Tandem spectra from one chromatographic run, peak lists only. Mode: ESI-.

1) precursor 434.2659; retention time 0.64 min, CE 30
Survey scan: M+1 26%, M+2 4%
(374.245) 100

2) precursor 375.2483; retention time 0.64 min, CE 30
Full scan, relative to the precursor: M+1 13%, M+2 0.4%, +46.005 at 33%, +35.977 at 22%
(375.248) 100
(375.359) 1
(375.132) 1

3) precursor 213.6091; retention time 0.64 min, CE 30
(148.112) 100
(149.115) 64
(146.096) 45
(92.049) 37
(147.100) 30
(142.996) 25
(138.038) 19
(142.004) 17
(158.007) 17
(93.053) 14

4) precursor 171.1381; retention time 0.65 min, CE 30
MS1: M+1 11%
(171.138) 100
(144.019) 3
(144.056) 1
(130.040) 1
(99.924) 1

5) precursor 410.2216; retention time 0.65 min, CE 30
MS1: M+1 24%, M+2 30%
(213.584) 100
(213.609) 41
(374.243) 24
(96.988) 16
(74.536) 16
(113.659) 16
(81.225) 15
(111.426) 14
(76.467) 14
(78.966) 12

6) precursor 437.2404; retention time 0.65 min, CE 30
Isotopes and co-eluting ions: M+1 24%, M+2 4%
(377.253) 100
(217.990) 55
(218.012) 42
(368.129) 35
(138.866) 28
(148.151) 27
(84.942) 27
(134.160) 26
(304.253) 26

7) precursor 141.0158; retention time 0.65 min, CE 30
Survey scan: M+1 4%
(141.019) 100
(100.804) 24

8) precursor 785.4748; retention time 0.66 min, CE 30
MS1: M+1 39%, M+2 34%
(304.249) 100
(731.151) 83
(709.486) 69
(468.143) 60

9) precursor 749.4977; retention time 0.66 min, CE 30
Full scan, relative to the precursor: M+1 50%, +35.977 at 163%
(374.245) 100

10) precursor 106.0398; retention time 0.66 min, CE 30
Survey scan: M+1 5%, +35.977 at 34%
(106.040) 100
(78.877) 2
(83.031) 2

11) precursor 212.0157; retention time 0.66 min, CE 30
(148.112) 100
(146.096) 43
(141.000) 31
(92.049) 29
(136.043) 19
(156.012) 18

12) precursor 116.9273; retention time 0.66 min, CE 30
(116.927) 100
(99.925) 22
(90.008) 1
(73.028) 1

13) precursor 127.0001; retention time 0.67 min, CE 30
(105.828) 100
(77.962) 97

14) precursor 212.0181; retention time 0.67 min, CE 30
(148.112) 100
(146.096) 47
(92.049) 29
(141.000) 25
(136.043) 23
(156.011) 18
(134.027) 5

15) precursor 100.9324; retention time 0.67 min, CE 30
(100.932) 100
(96.969) 3

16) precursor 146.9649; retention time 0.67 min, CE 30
(87.477) 100
(72.257) 95
(112.504) 87
(96.789) 85

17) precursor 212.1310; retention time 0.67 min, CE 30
(148.112) 100
(146.096) 44
(141.001) 31
(92.049) 25
(156.011) 23
(136.043) 22
(212.135) 6

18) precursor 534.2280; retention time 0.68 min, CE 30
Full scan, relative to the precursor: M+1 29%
(115.919) 100
(215.678) 79
(158.975) 31
(239.449) 25
(174.289) 18
(272.192) 16
(71.599) 15

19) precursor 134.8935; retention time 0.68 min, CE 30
(134.894) 100
(99.925) 1

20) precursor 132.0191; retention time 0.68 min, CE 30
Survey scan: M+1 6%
(77.013) 100
(91.029) 31
(119.535) 19
(72.330) 18
(95.464) 17
(96.761) 15

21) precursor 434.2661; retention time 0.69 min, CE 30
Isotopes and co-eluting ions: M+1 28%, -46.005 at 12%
(374.245) 100
(388.261) 5
(217.848) 4

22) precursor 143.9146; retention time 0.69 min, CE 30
(99.925) 100
(143.915) 12

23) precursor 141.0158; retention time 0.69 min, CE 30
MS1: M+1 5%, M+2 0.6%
(141.020) 100
(114.009) 44
(89.511) 41

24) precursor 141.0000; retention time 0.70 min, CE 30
(110.761) 100
(135.314) 95
(75.076) 95

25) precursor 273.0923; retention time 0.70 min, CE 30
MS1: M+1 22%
(93.033) 100
(273.092) 87

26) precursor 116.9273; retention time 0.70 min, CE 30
(116.927) 100
(99.925) 21
(90.008) 3

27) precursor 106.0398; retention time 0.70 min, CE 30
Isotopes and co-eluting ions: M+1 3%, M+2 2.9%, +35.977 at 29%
(106.040) 100

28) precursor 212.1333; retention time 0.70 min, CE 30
(148.112) 100
(146.097) 46
(141.001) 28
(92.049) 28
(156.012) 22
(136.043) 20

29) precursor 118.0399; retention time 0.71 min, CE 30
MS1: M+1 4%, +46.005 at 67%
(118.039) 100
(91.029) 56
(100.925) 45

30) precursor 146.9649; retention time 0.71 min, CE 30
(99.892) 100
(73.626) 79
(106.853) 76

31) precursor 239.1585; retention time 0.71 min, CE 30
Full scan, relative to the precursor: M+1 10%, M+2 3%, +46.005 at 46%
(239.159) 100
(223.028) 1
(220.169) 1
(92.926) 1
(173.108) 1
(194.904) 1
(132.843) 1
(71.879) 1
(156.873) 1

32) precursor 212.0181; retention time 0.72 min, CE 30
(148.112) 100
(146.097) 46
(141.001) 31
(92.049) 28
(136.043) 21
(156.011) 16
(134.027) 5

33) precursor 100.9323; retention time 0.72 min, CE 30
(100.932) 100
(98.173) 3

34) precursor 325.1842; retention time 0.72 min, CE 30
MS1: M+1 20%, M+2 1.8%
(325.184) 100
(183.011) 4

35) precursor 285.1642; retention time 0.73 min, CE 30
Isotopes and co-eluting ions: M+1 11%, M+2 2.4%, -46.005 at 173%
(239.158) 100
(202.986) 57
(174.992) 15
(217.001) 9
(160.977) 9

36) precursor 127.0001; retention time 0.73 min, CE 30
(118.599) 100
(101.265) 85
(99.322) 81

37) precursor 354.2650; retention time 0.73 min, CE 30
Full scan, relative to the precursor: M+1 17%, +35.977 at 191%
(99.925) 100
(155.115) 20
(162.821) 17

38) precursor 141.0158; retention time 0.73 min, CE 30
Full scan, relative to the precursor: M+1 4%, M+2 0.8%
(141.019) 100
(114.009) 97
(125.011) 51
(85.063) 45
(86.070) 44

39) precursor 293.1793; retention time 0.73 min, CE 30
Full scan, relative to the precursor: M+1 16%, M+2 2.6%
(293.179) 100
(96.959) 25
(236.106) 5
(221.154) 5
(220.146) 1
(118.114) 1

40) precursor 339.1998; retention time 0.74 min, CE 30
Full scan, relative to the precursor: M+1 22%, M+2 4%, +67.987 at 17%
(339.200) 100
(183.011) 3
(174.992) 2

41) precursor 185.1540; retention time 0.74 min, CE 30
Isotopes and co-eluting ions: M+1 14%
(185.154) 100
(140.896) 3
(159.206) 2

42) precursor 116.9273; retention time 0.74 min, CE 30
(116.927) 100
(99.925) 22
(90.008) 2

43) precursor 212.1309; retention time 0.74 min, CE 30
(148.112) 100
(146.096) 44
(141.000) 29
(92.049) 29
(156.012) 20
(136.043) 19
(212.134) 6

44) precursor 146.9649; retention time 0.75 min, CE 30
(114.129) 100
(93.931) 96
(116.969) 85
(143.115) 84
(86.962) 79
(77.095) 77
(82.067) 71
(124.869) 71
(125.851) 71

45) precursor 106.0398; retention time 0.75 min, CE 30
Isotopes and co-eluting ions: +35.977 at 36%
(106.040) 100
(86.590) 3
(90.009) 3
(79.029) 3

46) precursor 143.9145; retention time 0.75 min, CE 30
(99.925) 100
(143.915) 11

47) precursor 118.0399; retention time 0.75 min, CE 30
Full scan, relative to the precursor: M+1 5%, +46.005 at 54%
(118.040) 100
(91.029) 51
(100.925) 41

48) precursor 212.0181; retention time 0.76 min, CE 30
(148.112) 100
(146.097) 45
(141.000) 28
(92.049) 28
(136.043) 25
(156.012) 21
(134.027) 6

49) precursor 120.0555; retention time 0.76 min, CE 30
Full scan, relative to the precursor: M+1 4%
(120.056) 100
(82.591) 5
(97.158) 5

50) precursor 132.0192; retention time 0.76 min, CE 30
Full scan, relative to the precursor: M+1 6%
(91.029) 100
(77.013) 61
(132.019) 30

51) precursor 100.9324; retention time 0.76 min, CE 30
(100.932) 100
(99.925) 62
(100.925) 20
(100.967) 4

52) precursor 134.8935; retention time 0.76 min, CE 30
(134.894) 100
(81.037) 2
(89.396) 2

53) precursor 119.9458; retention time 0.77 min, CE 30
(104.041) 100

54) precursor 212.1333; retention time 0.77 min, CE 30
(148.112) 100
(146.097) 44
(92.049) 26
(141.001) 25
(156.012) 21
(136.043) 17

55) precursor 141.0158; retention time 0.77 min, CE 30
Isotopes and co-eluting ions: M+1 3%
(141.019) 100
(114.009) 27
(102.983) 25

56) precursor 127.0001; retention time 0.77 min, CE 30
(107.222) 100
(102.076) 89

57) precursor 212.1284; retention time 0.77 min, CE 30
(148.112) 100
(146.096) 45
(141.000) 27
(92.049) 26
(136.043) 24
(156.011) 21

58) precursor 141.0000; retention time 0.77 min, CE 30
(114.009) 100
(137.163) 96

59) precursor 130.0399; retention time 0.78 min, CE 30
(130.040) 100
(89.013) 19
(103.290) 13
(80.218) 12
(109.824) 11
(111.905) 10
(96.183) 10
(103.174) 10

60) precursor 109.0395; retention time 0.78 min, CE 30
(109.040) 100
(82.029) 23
(87.411) 11
(79.719) 10

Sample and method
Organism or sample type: Homo sapiens
MS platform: Thermo Q Exactive HF hybrid Orbitrap
Study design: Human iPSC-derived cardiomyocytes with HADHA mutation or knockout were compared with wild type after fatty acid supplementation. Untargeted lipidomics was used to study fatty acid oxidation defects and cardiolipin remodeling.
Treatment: fatty acid supplementation
Material: iPSC-derived cardiomyocytes
Mass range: lowmz
Method: reversed phase C18, negative mode
Time: 6 days
Genotype: HADHA mutant
Dataset: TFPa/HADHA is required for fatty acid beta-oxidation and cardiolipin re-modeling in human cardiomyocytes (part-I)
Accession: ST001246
